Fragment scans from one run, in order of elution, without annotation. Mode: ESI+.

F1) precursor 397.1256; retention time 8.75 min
Product m/z, height
297.255, 100
381.157, 58
363.146, 50
379.141, 48
349.130, 34
379.177, 33
361.130, 33
377.162, 30
365.125, 29
395.136, 28
335.151, 27
347.115, 26
333.135, 26
351.146, 26
319.120, 25
317.140, 24
349.166, 24
363.109, 23
361.166, 23
377.125, 21
378.157, 21
335.115, 20
303.125, 19
381.121, 19
349.094, 19
395.172, 18
331.119, 18
331.156, 18
365.162, 18
298.259, 18
345.135, 18
359.151, 18
279.245, 18
291.124, 18
364.141, 17
321.135, 17

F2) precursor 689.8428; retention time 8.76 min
Product m/z, height
229.791, 100
397.272, 82
297.255, 67
230.126, 40
433.152, 31
344.685, 29
409.188, 28
419.173, 25
176.970, 25

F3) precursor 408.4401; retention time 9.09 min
Product m/z, height
393.157, 100
375.146, 80
391.177, 70
391.141, 65
389.162, 62
361.130, 56
347.151, 47
363.146, 42
333.135, 41
373.167, 39
377.125, 36
329.140, 35
393.193, 35
345.135, 35
361.167, 35
315.124, 35
373.131, 34
393.120, 34
331.120, 34
371.151, 33
392.173, 33
379.141, 32
343.156, 32
375.183, 32
343.120, 31
390.157, 30
365.162, 29
375.110, 29

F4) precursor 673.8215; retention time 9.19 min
Product m/z, height
318.236, 100
411.168, 29
176.970, 28
214.160, 26
511.183, 26
541.195, 25

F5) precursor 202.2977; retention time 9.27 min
Product m/z, height
170.119, 100
152.108, 34
153.092, 30
171.122, 8
153.111, 5

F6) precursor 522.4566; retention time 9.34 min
Product m/z, height
425.183, 100
423.168, 90
441.178, 73
439.163, 53
507.189, 46
174.116, 35
469.210, 32
467.158, 31
489.178, 31
442.174, 31
454.174, 27
432.189, 26
505.210, 26
497.205, 25
507.225, 25
411.168, 23
499.184, 23
505.173, 23
405.157, 22
509.205, 22
489.215, 21
475.163, 18
487.199, 18
416.194, 17
503.194, 17
479.193, 17
480.226, 16
493.210, 16
431.173, 16
507.153, 15
412.287, 15
459.204, 15
487.163, 15
457.151, 15
261.173, 14
434.204, 14

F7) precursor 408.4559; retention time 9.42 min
Product m/z, height
393.157, 100
375.146, 85
391.177, 85
391.141, 73
204.117, 70
332.954, 63
361.130, 54
389.162, 48
373.167, 47
347.151, 46
393.193, 45
363.146, 44
343.156, 43
375.182, 42
241.109, 42
315.125, 41
361.167, 39
345.172, 38
357.136, 35
343.120, 34
331.120, 33
379.141, 32
329.140, 32
359.115, 29
333.135, 29
377.126, 28

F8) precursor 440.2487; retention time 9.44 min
Product m/z, height
423.167, 100
410.230, 74
405.157, 63
407.136, 60
407.172, 59
425.183, 55
421.152, 55
425.147, 54
393.157, 50
421.188, 48
375.146, 44
389.162, 37
363.146, 37
391.141, 35
379.141, 33
403.178, 33
423.131, 32
409.152, 31
389.126, 31
423.204, 31
422.184, 30
393.120, 30
405.193, 29
361.130, 28
403.141, 28
438.178, 27
377.162, 27
438.214, 27
379.177, 25
424.170, 25
427.162, 25
345.135, 24
361.167, 23
347.115, 22
220.141, 21
408.168, 21

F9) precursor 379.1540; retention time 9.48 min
Product m/z, height
379.152, 100
363.146, 24
361.167, 20
351.157, 15
363.182, 15
345.135, 13
361.130, 12
331.120, 12
331.156, 12
343.156, 12
377.162, 12
303.125, 11
317.140, 11
315.161, 10
335.151, 10
299.129, 10
345.172, 10
359.151, 10
333.135, 9
333.172, 9
291.136, 9
301.145, 8
348.110, 8
377.246, 8
301.109, 8
349.130, 7
329.140, 7
377.198, 7
275.129, 7
348.146, 7
273.150, 7
347.114, 7
319.120, 7
176.970, 6
287.130, 6
313.145, 6

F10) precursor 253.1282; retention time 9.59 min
Product m/z, height
221.093, 100
161.072, 62
189.067, 26
193.098, 14
222.097, 12
162.075, 9
235.134, 9
193.124, 8
195.103, 7
193.087, 6
207.139, 6
194.106, 6
217.124, 5

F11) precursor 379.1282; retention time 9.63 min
Product m/z, height
330.245, 100
363.146, 27
361.167, 18
363.182, 14
345.135, 13
317.140, 13
361.130, 12
331.156, 11
331.119, 11
349.130, 10
343.156, 10
335.151, 9
303.124, 9
315.161, 9
377.162, 9
377.173, 8
359.151, 8
345.172, 8
301.109, 8
301.145, 8
317.177, 8
333.172, 7
319.156, 7
347.151, 7
285.114, 7
315.125, 7
287.129, 7
313.145, 7
348.146, 6
333.135, 6
321.135, 6
362.162, 6
347.115, 6
275.129, 6
299.129, 6
327.161, 6

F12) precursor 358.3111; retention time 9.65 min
Product m/z, height
330.245, 100
165.123, 14
323.151, 5
279.125, 5
321.135, 4
339.146, 4
325.130, 4
307.119, 4
297.135, 4
341.162, 4
311.151, 4
176.970, 4
247.098, 4
343.156, 3
265.109, 3
341.125, 3
309.135, 3

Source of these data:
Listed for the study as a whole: Synechococcus, environmental samples
MS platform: solariX
Preparation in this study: Solid-phase extraction of DOM (PPL), LC-MS/MS in positive mode on a solariX instrument.
Method: positive mode MS2, solariX
Material: marine dissolved organic matter extract
Project: DOM Interlab-LCMS 2021- Lab 023
